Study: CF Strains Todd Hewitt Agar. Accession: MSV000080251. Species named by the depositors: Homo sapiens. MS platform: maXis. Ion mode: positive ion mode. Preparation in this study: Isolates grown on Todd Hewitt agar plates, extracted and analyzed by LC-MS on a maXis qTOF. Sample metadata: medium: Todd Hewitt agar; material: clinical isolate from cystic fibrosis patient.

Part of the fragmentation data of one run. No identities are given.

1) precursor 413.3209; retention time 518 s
- 102.0503 173
- 102.0877 171
- 120.0792 447
- 123.1213 188
- 171.1360 738
- 202.1078 226
- 301.1359 185
- 312.2496 179
- 381.6623 161
- 413.3241 1000

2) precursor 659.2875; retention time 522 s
- 82.9445 116
- 131.1160 118
- 175.1304 135
- 363.1613 161
- 373.2546 127
- 439.2112 120
- 495.2663 854
- 551.3290 331
- 607.3870 355
- 659.2881 1000

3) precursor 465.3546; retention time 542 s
- 82.9425 71
- 138.0523 66
- 184.8884 84
- 266.2406 74
- 299.9204 75
- 353.2320 111
- 355.2410 70
- 463.2876 118
- 463.3945 65
- 465.3569 1000

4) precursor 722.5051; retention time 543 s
- 111.1250 50
- 218.9187 61
- 551.3372 87
- 576.5349 46
- 578.5264 62
- 580.5241 46
- 607.3914 44
- 685.4344 1000
- 685.5098 104
- 686.4344 124

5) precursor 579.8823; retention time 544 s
- 87.0446 1000
- 111.1208 819
- 118.0898 819
- 145.0813 986
- 358.7603 819
- 366.8862 764
- 413.2704 764
- 420.7072 819
- 428.9800 750
- 577.5141 805

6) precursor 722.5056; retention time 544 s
- 172.0367 60
- 258.7650 55
- 552.3168 63
- 578.5132 124
- 579.5182 68
- 580.5399 66
- 607.3853 58
- 663.4423 80
- 685.4327 1000
- 686.4319 268

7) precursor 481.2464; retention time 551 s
- 113.0592 119
- 146.0263 112
- 353.3363 123
- 377.2393 106
- 419.3669 129
- 425.1850 98
- 478.4454 104
- 479.3633 98
- 479.3985 113
- 481.2462 1000

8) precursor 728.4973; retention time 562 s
- 591.5320 71
- 685.4344 1000
- 686.4365 539
- 687.4373 115
- 728.4933 49

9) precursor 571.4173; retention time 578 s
- 84.0834 118
- 112.0722 116
- 135.0441 125
- 144.9881 118
- 146.9697 120
- 167.0722 120
- 184.8895 137
- 473.2915 135
- 568.3923 120
- 571.4172 1000

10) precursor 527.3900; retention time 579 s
- 161.0984 59
- 190.9023 56
- 202.9298 56
- 222.8810 65
- 223.1422 59
- 307.1975 50
- 357.1510 58
- 433.3727 56
- 507.4319 50
- 527.3923 1000

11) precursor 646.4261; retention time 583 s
- 81.0719 160
- 234.1487 176
- 244.1317 162
- 280.1527 172
- 298.1633 170
- 447.3505 192
- 586.4042 164
- 587.3998 174
- 644.4936 194
- 646.4261 1000

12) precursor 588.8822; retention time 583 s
- 132.1030 826
- 162.9072 826
- 190.9046 942
- 221.1595 1000
- 255.1320 840
- 405.7913 942
- 414.2809 840
- 457.3242 826
- 471.0121 826
- 571.4520 870

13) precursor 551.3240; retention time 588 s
- 89.0602 116
- 162.0558 144
- 189.0196 114
- 218.1191 114
- 234.1063 129
- 236.1272 146
- 245.0349 124
- 261.1784 135
- 314.2120 129
- 551.3226 1000

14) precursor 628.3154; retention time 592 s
- 257.0730 91
- 402.3034 96
- 441.2162 111
- 442.2180 97
- 469.2499 94
- 497.2758 1000
- 498.2810 345
- 498.5147 97
- 499.2801 118
- 628.3098 325

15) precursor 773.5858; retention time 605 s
- 101.0640 151
- 186.1224 265
- 197.0742 162
- 219.1765 378
- 371.2526 183
- 389.2487 206
- 554.5400 160
- 764.3091 149
- 772.0372 174
- 773.5860 1000

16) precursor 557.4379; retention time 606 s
- 80.9487 133
- 100.0790 107
- 141.0915 100
- 162.1322 114
- 163.0574 94
- 176.0681 100
- 242.8398 99
- 299.0643 96
- 328.1314 94
- 557.4396 1000

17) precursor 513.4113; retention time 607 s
- 89.0642 87
- 101.0599 88
- 145.1056 86
- 163.1058 88
- 176.0971 84
- 184.8916 83
- 249.1636 83
- 314.9287 82
- 469.3024 91
- 513.4107 1000

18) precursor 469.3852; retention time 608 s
- 172.0708 80
- 185.1291 74
- 306.7412 84
- 308.8163 94
- 351.0534 92
- 397.4381 100
- 427.2917 97
- 431.4999 86
- 466.3608 80
- 469.3859 1000

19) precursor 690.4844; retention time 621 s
- 157.1241 258
- 293.1940 145
- 549.4800 443
- 550.4921 289
- 551.4941 248
- 687.1221 129
- 687.4584 303
- 687.5250 131
- 688.4752 1000
- 690.4847 188

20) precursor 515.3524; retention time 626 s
- 242.9361 155
- 251.0415 232
- 286.8627 146
- 307.1088 547
- 326.8106 160
- 363.1696 282
- 364.1745 193
- 473.2850 162
- 513.4163 270
- 515.3532 1000

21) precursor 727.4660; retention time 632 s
- 117.0982 213
- 188.0263 125
- 200.1245 181
- 316.0510 142
- 683.4520 118
- 685.4338 1000
- 686.4371 491
- 687.4350 263
- 725.4775 177
- 727.4653 300

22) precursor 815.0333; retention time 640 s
- 203.1260 330
- 229.1415 327
- 261.1661 281
- 287.1795 321
- 351.2249 210
- 589.4987 253
- 615.5032 446
- 812.0483 290
- 812.5682 224
- 815.0422 1000

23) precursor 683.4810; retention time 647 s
- 133.0845 258
- 514.1132 227
- 551.3250 312
- 560.5338 200
- 575.4051 217
- 607.3818 203
- 615.4904 1000
- 616.4963 444
- 618.5038 292
- 681.5681 281

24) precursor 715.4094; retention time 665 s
- 139.1525 149
- 193.1573 174
- 227.9521 141
- 265.2508 149
- 576.4928 178
- 589.4825 149
- 590.4745 162
- 669.4044 1000
- 670.4062 249
- 671.4056 195

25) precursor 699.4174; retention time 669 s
- 101.1083 55
- 215.0020 68
- 247.1103 52
- 261.1609 49
- 356.2253 48
- 493.1436 48
- 567.3243 50
- 590.3139 51
- 645.3655 84
- 699.4161 1000

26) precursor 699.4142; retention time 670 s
- 312.1967 52
- 385.2356 52
- 388.7199 52
- 417.2434 81
- 463.7843 50
- 500.9860 52
- 595.3110 47
- 645.3605 52
- 669.1169 54
- 699.4125 1000

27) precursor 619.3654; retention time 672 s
- 176.0652 143
- 178.1260 138
- 181.1127 133
- 216.9193 188
- 258.0972 161
- 260.3281 166
- 616.5000 166
- 616.5892 205
- 617.3975 138
- 619.3679 1000

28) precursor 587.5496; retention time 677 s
- 87.0423 56
- 90.9769 56
- 157.9602 58
- 216.9191 114
- 226.9538 67
- 243.8487 54
- 268.9601 52
- 460.2644 50
- 549.0300 60
- 587.5493 1000

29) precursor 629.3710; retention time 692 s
- 90.9780 205
- 134.0225 109
- 158.9637 150
- 200.9574 114
- 226.8724 103
- 226.9485 129
- 246.0756 106
- 260.2125 109
- 603.9998 150
- 629.3730 1000

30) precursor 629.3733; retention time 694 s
- 158.9629 165
- 172.0374 68
- 176.0643 78
- 190.9715 70
- 288.9077 72
- 348.3072 65
- 367.0133 74
- 567.5410 63
- 585.3819 86
- 629.3746 1000

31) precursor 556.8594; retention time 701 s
- 96.0921 860
- 158.0196 580
- 158.9654 645
- 175.0340 645
- 176.0677 1000
- 200.9548 542
- 221.0710 561
- 226.9503 776
- 504.8997 570
- 554.3542 654

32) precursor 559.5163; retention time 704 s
- 158.9670 348
- 174.9540 293
- 175.0355 338
- 226.9484 399
- 333.1885 323
- 431.4548 283
- 493.2386 323
- 515.3232 379
- 537.3304 288
- 559.5144 1000

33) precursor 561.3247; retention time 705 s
- 183.0616 106
- 309.3054 114
- 363.2135 108
- 425.1431 103
- 432.9420 103
- 515.3185 141
- 559.3842 542
- 559.4506 119
- 559.5159 402
- 561.3212 1000

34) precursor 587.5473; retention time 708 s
- 197.1687 153
- 306.1496 157
- 362.1852 222
- 418.2576 197
- 474.3126 404
- 475.3169 213
- 530.3754 211
- 585.3928 149
- 585.4427 191
- 587.5466 1000

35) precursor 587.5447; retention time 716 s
- 80.9485 177
- 111.1207 153
- 158.9673 215
- 176.0639 258
- 226.9508 198
- 418.2546 302
- 419.2526 166
- 474.3106 568
- 530.3738 172
- 587.5456 1000

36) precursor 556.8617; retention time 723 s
- 57.9659 639
- 90.9758 546
- 146.0653 504
- 150.9369 479
- 158.9643 1000
- 218.9223 538
- 218.9606 479
- 220.9655 546
- 226.9521 874
- 442.2544 555

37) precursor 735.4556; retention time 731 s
- 90.9920 187
- 120.9873 195
- 146.0123 181
- 158.9619 249
- 176.0339 338
- 216.9206 203
- 226.9517 776
- 430.9077 189
- 665.0104 189
- 735.4520 1000

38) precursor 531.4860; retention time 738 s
- 79.9272 77
- 90.9763 119
- 135.0023 113
- 158.9623 286
- 174.0451 74
- 226.9487 231
- 252.9691 85
- 422.2311 84
- 529.3295 76
- 531.4895 1000

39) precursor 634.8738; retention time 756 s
- 158.9629 221
- 174.0471 211
- 190.0208 132
- 218.9678 157
- 226.9493 1000
- 301.7156 134
- 310.3049 205
- 314.8635 134
- 320.8974 132
- 632.9347 136

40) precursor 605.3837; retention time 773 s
- 207.2091 138
- 213.0183 138
- 235.1976 132
- 487.3152 132
- 537.3939 1000
- 538.3947 393
- 539.3931 172
- 603.4125 358
- 603.5285 146
- 605.3883 134

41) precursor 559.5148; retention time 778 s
- 176.0756 130
- 216.9230 210
- 222.9786 144
- 226.9506 234
- 299.1324 140
- 330.8371 163
- 338.9423 154
- 403.2209 137
- 499.4070 142
- 559.5128 1000

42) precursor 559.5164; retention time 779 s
- 158.9626 267
- 218.9175 127
- 226.9490 236
- 286.9906 119
- 340.9693 130
- 454.8327 121
- 537.3849 125
- 557.4344 251
- 557.4869 165
- 559.5142 1000

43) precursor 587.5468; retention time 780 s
- 80.9522 133
- 158.9630 138
- 175.0222 169
- 216.9251 209
- 383.9020 136
- 435.1412 164
- 457.3065 141
- 519.2701 141
- 584.5027 138
- 587.5447 1000

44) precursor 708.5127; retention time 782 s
- 495.2679 478
- 496.2692 160
- 551.3284 1000
- 552.3326 251
- 607.3894 788
- 608.3950 518
- 609.3947 141
- 663.4542 859
- 664.4542 406
- 665.4720 142

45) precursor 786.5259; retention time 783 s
- 69.0399 126
- 105.0764 131
- 124.0876 1000
- 124.1139 131
- 125.0846 310
- 175.0332 111
- 479.2516 114
- 506.5377 114
- 551.3275 206
- 607.3969 149

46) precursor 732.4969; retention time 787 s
- 164.0943 62
- 226.9489 120
- 447.8133 59
- 594.5146 58
- 617.6035 70
- 686.4369 154
- 687.4410 1000
- 688.4443 306
- 689.4465 63
- 689.5480 69

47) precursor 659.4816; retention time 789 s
- 226.9410 83
- 320.8685 85
- 383.1361 70
- 439.1963 196
- 495.2638 1000
- 496.2688 87
- 551.3285 601
- 552.3259 86
- 591.4916 206
- 607.3854 443
